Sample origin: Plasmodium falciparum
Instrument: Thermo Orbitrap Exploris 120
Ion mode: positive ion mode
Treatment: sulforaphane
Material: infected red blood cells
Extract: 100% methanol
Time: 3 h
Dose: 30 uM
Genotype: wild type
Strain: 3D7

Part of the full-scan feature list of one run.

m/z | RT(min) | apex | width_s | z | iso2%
129.102 | 10.34 | 5.1e5 | 37 | - | -
801.684 | 10.34 | 3.0e5 | 24 | - | -
1014.647 | 10.34 | 2.8e5 | 10 | - | -
1018.153 | 10.34 | 2.4e5 | 14 | - | -
454.368 | 10.34 | 2.2e5 | 11 | - | -
626.234 | 10.34 | 2.0e5 | 42 | - | -
212.088 | 10.35 | 1.3e6 | 9 | - | -
212.100 | 10.35 | 1.1e6 | 25 | - | -
758.570 | 10.35 | 1.0e6 | 26 | 1 | -
212.104 | 10.35 | 7.3e5 | 18 | - | -
664.079 | 10.35 | 5.2e5 | 16 | - | -
876.207 | 10.35 | 4.8e5 | 22 | - | -
704.579 | 10.35 | 4.3e5 | 23 | - | -
817.707 | 10.35 | 3.9e5 | 25 | - | -
103.123 | 10.35 | 3.8e5 | 17 | - | -
664.147 | 10.35 | 3.7e5 | 17 | - | -
668.610 | 10.35 | 2.8e5 | 11 | - | -
340.747 | 10.35 | 2.5e5 | 5 | - | -
770.162 | 10.35 | 2.2e5 | 12 | - | -
335.064 | 10.35 | 2.0e5 | 14 | - | -
763.605 | 10.37 | 4.7e5 | 26 | 1 | -
542.289 | 10.37 | 3.6e5 | 18 | - | -
785.652 | 10.37 | 3.0e5 | 14 | - | -
748.585 | 10.37 | 2.3e5 | 14 | - | -
664.164 | 10.37 | 2.2e5 | 7 | - | -
149.023 | 10.37 | 2.2e5 | 69 | - | -
213.095 | 10.38 | 1.0e6 | 28 | - | -
1006.662 | 10.38 | 9.1e5 | 15 | 1 | -
995.671 | 10.38 | 8.3e5 | 15 | 2 | -
265.886 | 10.38 | 2.8e5 | 14 | - | -
733.557 | 10.38 | 2.2e5 | 11 | - | -
332.147 | 10.38 | 2.0e5 | 11 | - | -
214.099 | 10.40 | 1.3e6 | 18 | - | -
198.124 | 10.40 | 1.1e6 | 16 | - | -
703.575 | 10.40 | 8.6e5 | 29 | - | -
524.058 | 10.40 | 6.8e5 | 16 | - | -
345.078 | 10.40 | 6.7e5 | 14 | - | -
774.601 | 10.40 | 4.7e5 | 26 | 1 | -
353.075 | 10.40 | 4.2e5 | 14 | - | -
675.101 | 10.40 | 3.8e5 | 10 | - | -
84.510 | 10.40 | 3.3e5 | 25 | - | -
234.097 | 10.40 | 2.9e5 | 19 | - | -
684.382 | 10.40 | 2.1e5 | 7 | - | -
841.716 | 10.40 | 2.1e5 | 25 | - | -
734.570 | 10.41 | 1.7e6 | 29 | 1 | 18
428.037 | 10.41 | 1.2e6 | 16 | - | -
73.903 | 10.41 | 8.5e5 | 6 | - | -
788.671 | 10.41 | 4.9e5 | 25 | - | -
291.499 | 10.41 | 4.5e5 | 14 | - | -
784.585 | 10.41 | 4.4e5 | 27 | - | -
668.110 | 10.41 | 4.3e5 | 9 | - | -
808.585 | 10.41 | 3.6e5 | 29 | 1 | -
769.661 | 10.41 | 3.4e5 | 14 | - | -
437.749 | 10.41 | 3.1e5 | 15 | - | -
168.069 | 10.41 | 2.9e5 | 16 | - | -
242.629 | 10.41 | 2.6e5 | 16 | - | -
814.688 | 10.43 | 1.6e6 | 26 | - | -
212.089 | 10.43 | 1.6e6 | 16 | - | -
816.704 | 10.43 | 1.3e6 | 28 | - | -
875.205 | 10.43 | 1.3e6 | 22 | - | -
1007.163 | 10.43 | 9.5e5 | 13 | - | -
453.327 | 10.43 | 9.0e5 | 84 | - | -
213.092 | 10.43 | 4.7e5 | 21 | - | -
231.097 | 10.43 | 4.3e5 | 33 | - | -
724.084 | 10.43 | 4.1e5 | 18 | - | -
855.350 | 10.43 | 3.0e5 | 27 | - | -
855.225 | 10.43 | 2.9e5 | 12 | - | -
212.078 | 10.43 | 2.8e5 | 13 | - | -
246.134 | 10.43 | 2.1e5 | 32 | - | -
74.096 | 10.44 | 1.3e6 | 14 | - | -
262.051 | 10.44 | 3.1e5 | 18 | - | -
781.151 | 10.44 | 2.7e5 | 7 | - | -
212.089 | 10.46 | 1.2e6 | 17 | - | -
266.142 | 10.46 | 7.7e5 | 13 | - | -
149.128 | 10.46 | 7.1e5 | 28 | - | -
760.311 | 10.46 | 5.5e5 | 15 | - | -
136.062 | 10.46 | 4.6e5 | 15 | - | -
598.418 | 10.46 | 3.1e5 | 12 | - | -
229.182 | 10.46 | 3.0e5 | 15 | - | -
855.475 | 10.46 | 3.0e5 | 6 | - | -
675.604 | 10.46 | 2.9e5 | 17 | - | -
760.758 | 10.46 | 2.9e5 | 20 | - | -
212.106 | 10.46 | 2.7e5 | 20 | - | -
812.672 | 10.46 | 2.5e5 | 19 | - | -
439.211 | 10.46 | 2.3e5 | 30 | - | -
731.606 | 10.46 | 2.1e5 | 27 | - | -
170.058 | 10.47 | 1.5e6 | 13 | - | -
323.164 | 10.47 | 3.3e5 | 16 | - | -
684.583 | 10.47 | 3.0e5 | 13 | - | -
686.099 | 10.49 | 9.7e5 | 26 | - | -
194.085 | 10.49 | 6.4e5 | 34 | - | -
381.146 | 10.49 | 6.1e5 | 11 | - | -
342.166 | 10.49 | 2.7e5 | 46 | - | -
900.173 | 10.50 | 2.6e5 | 7 | - | -
911.162 | 10.50 | 2.3e5 | 8 | - | -
423.183 | 10.52 | 1.6e6 | 48 | - | -
250.047 | 10.52 | 5.3e5 | 14 | - | -
701.339 | 10.52 | 3.1e5 | 11 | - | -
717.467 | 10.52 | 2.6e5 | 32 | - | -
395.161 | 10.52 | 2.5e5 | 15 | - | -
425.179 | 10.52 | 2.1e5 | 20 | - | -
490.251 | 10.54 | 2.0e6 | 13 | 1 | -
233.113 | 10.54 | 1.5e6 | 13 | 1 | -
432.220 | 10.54 | 8.6e5 | 15 | - | -
444.202 | 10.54 | 7.8e5 | 13 | - | -
340.273 | 10.54 | 7.1e5 | 30 | - | -
212.109 | 10.54 | 2.7e5 | 18 | - | -
252.144 | 10.54 | 2.6e5 | 32 | - | -
855.601 | 10.54 | 2.5e5 | 16 | - | -
756.553 | 10.54 | 2.2e5 | 16 | - | -
499.405 | 10.55 | 8.7e5 | 85 | - | -
247.140 | 10.55 | 4.8e5 | 13 | - | -
469.339 | 10.55 | 2.7e5 | 45 | - | -
526.432 | 10.55 | 2.1e5 | 30 | - | -
344.066 | 10.57 | 1.4e6 | 13 | 1 | -
112.050 | 10.57 | 4.7e5 | 14 | - | -
475.873 | 10.57 | 3.5e5 | 15 | - | -
629.326 | 10.57 | 2.8e5 | 16 | - | -
227.169 | 10.58 | 3.5e5 | 45 | - | -
586.312 | 10.58 | 2.9e5 | 13 | - | -
356.255 | 10.58 | 2.8e5 | 13 | - | -
362.077 | 10.58 | 2.7e5 | 12 | - | -
710.310 | 10.58 | 2.2e5 | 8 | - | -
684.783 | 10.58 | 2.1e5 | 21 | - | -
309.129 | 10.60 | 6.4e5 | 29 | - | -
827.265 | 10.60 | 2.6e5 | 26 | - | -
442.205 | 10.60 | 2.1e5 | 7 | - | -
230.079 | 10.61 | 2.9e5 | 15 | - | -
258.101 | 10.63 | 4.0e5 | 5 | - | -
214.119 | 10.63 | 4.0e5 | 13 | - | -
292.150 | 10.63 | 3.5e5 | 10 | - | -
299.221 | 10.63 | 2.2e5 | 22 | - | -
432.155 | 10.63 | 2.2e5 | 14 | - | -
333.054 | 10.63 | 2.2e5 | 9 | - | -
247.092 | 10.64 | 1.1e6 | 13 | - | -
212.090 | 10.64 | 9.6e5 | 11 | - | -
445.165 | 10.64 | 7.2e5 | 14 | - | -
340.249 | 10.64 | 6.5e5 | 28 | - | -
258.119 | 10.64 | 5.5e5 | 6 | - | -
495.102 | 10.64 | 4.8e5 | 12 | - | -
210.089 | 10.64 | 2.4e5 | 18 | - | -
219.134 | 10.64 | 2.0e5 | 12 | - | -
326.182 | 10.66 | 4.6e5 | 13 | - | -
235.689 | 10.66 | 4.0e5 | 28 | - | -
350.268 | 10.66 | 2.9e5 | 12 | - | -
235.913 | 10.66 | 2.5e5 | 20 | - | -
259.107 | 10.66 | 2.3e5 | 16 | - | -
167.089 | 10.66 | 2.3e5 | 18 | - | -
166.050 | 10.66 | 2.0e5 | 25 | - | -
327.008 | 10.66 | 2.0e5 | 8 | - | -
425.045 | 10.67 | 1.0e6 | 19 | - | -
469.198 | 10.67 | 8.5e5 | 10 | 1 | -
114.091 | 10.67 | 3.2e5 | 147 | - | -
300.159 | 10.67 | 2.9e5 | 45 | - | -
491.181 | 10.67 | 2.7e5 | 9 | - | -
300.265 | 10.67 | 2.6e5 | 19 | - | -
302.565 | 10.67 | 2.6e5 | 15 | - | -
158.096 | 10.67 | 2.2e5 | 84 | - | -
389.812 | 10.67 | 2.1e5 | 11 | - | -
347.193 | 10.69 | 6.1e5 | 12 | - | -
104.107 | 10.69 | 5.6e5 | 16 | - | -
227.168 | 10.69 | 3.9e5 | 16 | - | -
250.051 | 10.70 | 1.1e6 | 26 | - | -
336.088 | 10.70 | 8.6e5 | 13 | - | -
338.182 | 10.70 | 5.7e5 | 16 | - | -
191.103 | 10.70 | 5.6e5 | 13 | - | -
279.159 | 10.70 | 2.9e5 | 26 | - | -
331.254 | 10.70 | 2.8e5 | 21 | - | -
406.132 | 10.70 | 2.7e5 | 21 | - | -
296.066 | 10.70 | 2.6e5 | 8 | - | -
193.134 | 10.70 | 2.4e5 | 36 | - | -
277.103 | 10.72 | 7.6e5 | 13 | - | -
340.273 | 10.72 | 7.5e5 | 7 | 2 | -
100.112 | 10.72 | 6.7e5 | 22 | - | -
145.097 | 10.72 | 4.8e5 | 114 | - | -
333.169 | 10.72 | 4.5e5 | 26 | - | -
227.183 | 10.72 | 4.3e5 | 24 | - | -
684.482 | 10.72 | 4.3e5 | 13 | - | -
703.500 | 10.72 | 4.2e5 | 29 | - | -
416.156 | 10.72 | 3.3e5 | 13 | - | -
464.334 | 10.72 | 2.4e5 | 19 | - | -
91.095 | 10.72 | 2.4e5 | 61 | - | -
362.084 | 10.72 | 2.4e5 | 9 | - | -
510.173 | 10.72 | 2.1e5 | 8 | - | -
113.071 | 10.72 | 2.1e5 | 31 | - | -
259.202 | 10.72 | 2.1e5 | 37 | - | -
88.076 | 10.73 | 1.2e6 | 157 | - | -
873.280 | 10.75 | 3.3e5 | 11 | - | -
340.747 | 10.75 | 3.3e5 | 17 | - | -
214.101 | 10.76 | 4.8e5 | 6 | - | -
310.075 | 10.76 | 3.8e5 | 20 | - | -
684.282 | 10.76 | 3.1e5 | 10 | - | -
299.085 | 10.76 | 2.6e5 | 10 | - | -
684.683 | 10.78 | 2.4e5 | 9 | - | -
698.545 | 10.78 | 2.3e5 | 74 | - | -
760.758 | 10.79 | 5.4e5 | 7 | - | -
760.646 | 10.79 | 4.1e5 | 16 | - | -
279.093 | 10.79 | 3.1e5 | 37 | - | -
453.315 | 10.79 | 3.1e5 | 12 | - | -
462.158 | 10.79 | 2.9e5 | 15 | - | -
453.377 | 10.79 | 2.7e5 | 9 | - | -
538.163 | 10.79 | 2.5e5 | 19 | - | -
216.159 | 10.79 | 2.2e5 | 25 | - | -
702.497 | 10.81 | 1.9e6 | 31 | - | -
541.161 | 10.81 | 4.9e5 | 14 | - | -
157.170 | 10.81 | 3.7e5 | 25 | - | -
377.203 | 10.81 | 3.3e5 | 13 | - | -
679.463 | 10.81 | 2.7e5 | 33 | - | -
242.223 | 10.81 | 2.2e5 | 45 | - | -
680.013 | 10.81 | 2.2e5 | 14 | - | -
798.256 | 10.81 | 2.2e5 | 7 | - | -
244.202 | 10.82 | 1.9e6 | 42 | - | -
74.096 | 10.82 | 1.5e6 | 18 | - | -
146.980 | 10.82 | 8.1e5 | 112 | - | -
395.215 | 10.82 | 7.4e5 | 21 | - | -
340.272 | 10.82 | 5.7e5 | 10 | 2 | -
72.044 | 10.82 | 5.7e5 | 29 | - | -
331.077 | 10.82 | 4.0e5 | 13 | - | -
161.092 | 10.82 | 2.6e5 | 23 | - | -
233.915 | 10.82 | 2.2e5 | 25 | - | -
760.536 | 10.84 | 4.2e5 | 18 | - | -
684.382 | 10.84 | 3.9e5 | 6 | - | -
228.173 | 10.84 | 3.5e5 | 63 | - | -
403.194 | 10.84 | 3.3e5 | 10 | - | -
340.748 | 10.84 | 3.0e5 | 19 | - | -
340.750 | 10.84 | 2.5e5 | 10 | - | -
409.231 | 10.84 | 2.4e5 | 23 | - | -
276.119 | 10.84 | 2.1e5 | 8 | - | -
521.174 | 10.85 | 5.5e5 | 12 | - | -
213.178 | 10.85 | 2.9e5 | 37 | - | -
497.199 | 10.85 | 2.9e5 | 11 | - | -
512.140 | 10.85 | 2.5e5 | 9 | - | -
383.204 | 10.85 | 2.4e5 | 12 | - | -
637.144 | 10.85 | 2.2e5 | 8 | - | -
309.089 | 10.87 | 8.0e5 | 12 | - | -
198.089 | 10.87 | 6.4e5 | 15 | - | -
308.079 | 10.87 | 6.4e5 | 11 | - | -
122.081 | 10.87 | 5.7e5 | 26 | - | -
923.261 | 10.87 | 3.3e5 | 11 | 1 | -
308.106 | 10.87 | 3.0e5 | 7 | - | -
228.100 | 10.87 | 3.0e5 | 16 | - | -
263.074 | 10.87 | 2.4e5 | 9 | - | -
922.259 | 10.87 | 2.1e5 | 8 | - | -
89.071 | 10.88 | 1.6e6 | 59 | - | -
684.582 | 10.88 | 4.0e5 | 12 | - | -
233.059 | 10.88 | 3.8e5 | 11 | - | -
146.081 | 10.88 | 3.8e5 | 11 | - | -
641.318 | 10.88 | 2.8e5 | 12 | - | -
251.124 | 10.88 | 2.2e5 | 15 | - | -
498.256 | 10.90 | 9.0e5 | 14 | 1 | -
340.273 | 10.90 | 7.2e5 | 9 | - | -
346.047 | 10.90 | 5.5e5 | 13 | - | -
679.550 | 10.90 | 4.9e5 | 15 | - | -
306.076 | 10.90 | 4.1e5 | 15 | - | -
229.182 | 10.90 | 3.4e5 | 36 | - | -
285.743 | 10.90 | 3.1e5 | 24 | - | -
435.332 | 10.90 | 2.8e5 | 26 | - | -
637.158 | 10.92 | 1.1e6 | 10 | 1 | -
432.307 | 10.92 | 8.8e5 | 89 | - | -
179.048 | 10.92 | 5.7e5 | 13 | - | -
227.170 | 10.92 | 2.7e5 | 13 | - | -
595.177 | 10.93 | 9.4e5 | 11 | 1 | -
296.172 | 10.93 | 6.4e5 | 11 | - | -
212.090 | 10.93 | 5.2e5 | 13 | - | -
265.886 | 10.93 | 4.5e5 | 30 | - | -
615.302 | 10.93 | 4.3e5 | 9 | - | -
855.475 | 10.93 | 3.0e5 | 18 | - | -
245.205 | 10.93 | 2.8e5 | 33 | - | -
177.100 | 10.93 | 2.6e5 | 7 | - | -
246.145 | 10.93 | 2.6e5 | 5 | - | -
215.175 | 10.95 | 4.7e5 | 33 | - | -
233.077 | 10.95 | 4.6e5 | 10 | - | -
747.235 | 10.95 | 4.0e5 | 5 | - | -
134.045 | 10.95 | 3.6e5 | 11 | - | -
308.145 | 10.95 | 2.6e5 | 7 | - | -
198.149 | 10.95 | 2.6e5 | 71 | - | -
319.272 | 10.95 | 2.5e5 | 29 | - | -
231.170 | 10.95 | 2.5e5 | 13 | - | -
343.153 | 10.96 | 1.7e6 | 7 | - | -
263.087 | 10.96 | 1.3e6 | 10 | - | -
86.060 | 10.96 | 9.0e5 | 9 | - | -
340.246 | 10.96 | 7.3e5 | 29 | - | -
212.089 | 10.96 | 7.2e5 | 18 | - | -
227.168 | 10.96 | 4.2e5 | 23 | - | -
340.281 | 10.96 | 2.6e5 | 8 | - | -
252.108 | 10.96 | 2.4e5 | 8 | - | -
419.152 | 10.96 | 2.3e5 | 5 | - | -
513.139 | 10.98 | 1.1e6 | 7 | 1 | -
316.151 | 10.98 | 9.1e5 | 8 | - | -
272.233 | 10.98 | 7.6e5 | 74 | - | -
587.280 | 10.98 | 3.7e5 | 5 | - | -
748.240 | 10.98 | 3.1e5 | 5 | - | -
266.220 | 10.98 | 2.5e5 | 5 | - | -
419.295 | 10.98 | 2.1e5 | 37 | - | -
230.175 | 10.98 | 2.0e5 | 26 | - | -
724.570 | 10.99 | 1.8e6 | 92 | - | -
133.080 | 10.99 | 1.4e6 | 4 | - | -
184.081 | 10.99 | 8.2e5 | 4 | - | -
613.296 | 10.99 | 2.7e5 | 5 | - | -
396.157 | 10.99 | 2.5e5 | 7 | - | -
351.251 | 11.01 | 5.5e5 | 13 | - | -
340.277 | 11.01 | 5.4e5 | 39 | - | -
446.323 | 11.01 | 3.0e5 | 28 | - | -
674.224 | 11.02 | 3.4e5 | 6 | - | -
943.651 | 11.02 | 2.9e5 | 8 | - | -
417.143 | 11.02 | 2.2e5 | 7 | - | -
289.097 | 11.04 | 7.6e5 | 15 | - | -
217.129 | 11.04 | 6.1e5 | 12 | - | -
384.115 | 11.04 | 4.9e5 | 12 | - | -
222.029 | 11.04 | 3.6e5 | 9 | - | -
367.123 | 11.05 | 8.5e5 | 6 | - | -
499.216 | 11.05 | 4.3e5 | 10 | - | -
74.060 | 11.07 | 4.7e5 | 17 | - | -
304.162 | 11.07 | 4.0e5 | 15 | - | -
300.265 | 11.07 | 3.1e5 | 18 | - | -
578.227 | 11.08 | 2.0e6 | 15 | - | -
572.187 | 11.08 | 5.6e5 | 13 | - | -
379.124 | 11.08 | 2.5e5 | 15 | - | -
762.600 | 11.10 | 4.5e5 | 8 | - | -
453.316 | 11.10 | 2.9e5 | 13 | - | -
133.074 | 11.11 | 1.8e6 | 14 | - | -
306.130 | 11.11 | 8.2e5 | 15 | - | -
370.147 | 11.11 | 5.4e5 | 12 | - | -
114.066 | 11.11 | 4.7e5 | 9 | - | -
294.580 | 11.11 | 3.6e5 | 9 | - | -
286.591 | 11.13 | 1.4e6 | 8 | 2 | -
358.245 | 11.13 | 8.0e5 | 11 | - | -
641.738 | 11.13 | 6.3e5 | 6 | - | -
561.195 | 11.13 | 5.5e5 | 9 | - | -
579.231 | 11.13 | 5.3e5 | 8 | - | -
526.231 | 11.13 | 5.0e5 | 10 | - | -
98.984 | 11.13 | 4.1e5 | 9 | - | -
132.086 | 11.13 | 3.7e5 | 6 | - | -
477.332 | 11.13 | 2.5e5 | 12 | - | -
698.526 | 11.13 | 2.0e5 | 10 | - | -
367.152 | 11.14 | 1.5e6 | 15 | - | -
132.080 | 11.14 | 1.4e6 | 11 | - | -
733.272 | 11.14 | 6.8e5 | 9 | - | -
498.209 | 11.14 | 6.4e5 | 7 | - | -
905.679 | 11.14 | 3.5e5 | 15 | - | -
184.083 | 11.16 | 2.1e6 | 18 | - | -
810.581 | 11.16 | 1.2e6 | 7 | 1 | -
368.137 | 11.16 | 1.2e6 | 15 | - | -
378.625 | 11.16 | 7.7e5 | 9 | - | -
636.409 | 11.16 | 7.5e5 | 5 | - | -
570.315 | 11.16 | 5.3e5 | 9 | - | -
862.577 | 11.16 | 5.2e5 | 7 | - | -
120.102 | 11.16 | 3.8e5 | 18 | - | -
367.168 | 11.16 | 2.8e5 | 7 | - | -
203.085 | 11.17 | 1.4e6 | 19 | - | -
132.067 | 11.17 | 1.0e6 | 5 | - | -
469.657 | 11.17 | 8.2e5 | 5 | 2 | -
432.174 | 11.17 | 7.4e5 | 10 | - | -
263.146 | 11.17 | 5.2e5 | 8 | - | -
592.162 | 11.17 | 4.1e5 | 10 | - | -
323.145 | 11.17 | 4.0e5 | 14 | - | -
125.000 | 11.19 | 1.7e6 | 16 | - | -
584.413 | 11.19 | 1.2e6 | 8 | 1 | -
132.081 | 11.19 | 1.0e6 | 7 | - | -
312.132 | 11.19 | 8.5e5 | 12 | - | -
453.364 | 11.19 | 7.9e5 | 11 | - | -
518.318 | 11.19 | 6.9e5 | 8 | - | -
556.300 | 11.19 | 5.8e5 | 11 | - | -
504.303 | 11.19 | 5.3e5 | 14 | - | -
339.108 | 11.19 | 4.3e5 | 15 | - | -
225.131 | 11.19 | 3.9e5 | 11 | - | -
569.180 | 11.19 | 3.9e5 | 8 | - | -
285.743 | 11.19 | 2.7e5 | 6 | - | -
348.257 | 11.19 | 2.6e5 | 15 | - | -
462.160 | 11.19 | 2.1e5 | 10 | - | -
389.121 | 11.20 | 1.9e6 | 17 | 1 | -
378.124 | 11.20 | 1.7e6 | 10 | - | -
801.249 | 11.20 | 3.8e5 | 15 | - | -
386.113 | 11.20 | 3.1e5 | 7 | - | -
316.140 | 11.20 | 2.5e5 | 9 | - | -
361.183 | 11.22 | 5.6e5 | 17 | - | -
538.163 | 11.22 | 3.7e5 | 8 | - | -
613.182 | 11.22 | 3.4e5 | 9 | - | -
419.163 | 11.23 | 1.1e6 | 8 | - | -
397.150 | 11.23 | 1.1e6 | 9 | - | -
618.204 | 11.23 | 7.7e5 | 11 | - | -
473.139 | 11.23 | 4.7e5 | 15 | - | -
493.141 | 11.23 | 2.7e5 | 14 | - | -
459.222 | 11.23 | 2.6e5 | 9 | - | -
485.201 | 11.25 | 3.9e5 | 7 | - | -
427.232 | 11.26 | 8.1e5 | 11 | - | -
611.103 | 11.26 | 6.0e5 | 10 | - | -
353.108 | 11.26 | 4.4e5 | 6 | - | -
340.154 | 11.26 | 4.2e5 | 10 | - | -
352.064 | 11.26 | 3.7e5 | 12 | - | -
454.848 | 11.26 | 3.4e5 | 11 | - | -
419.177 | 11.26 | 2.9e5 | 7 | - | -
369.238 | 11.26 | 2.4e5 | 13 | - | -
718.538 | 11.26 | 2.4e5 | 6 | - | -
518.130 | 11.28 | 4.3e5 | 11 | - | -
672.181 | 11.28 | 3.8e5 | 10 | - | -
263.050 | 11.30 | 1.4e6 | 11 | - | -
359.148 | 11.30 | 4.2e5 | 10 | - | -
429.040 | 11.30 | 3.0e5 | 12 | - | -
455.145 | 11.30 | 3.0e5 | 9 | - | -
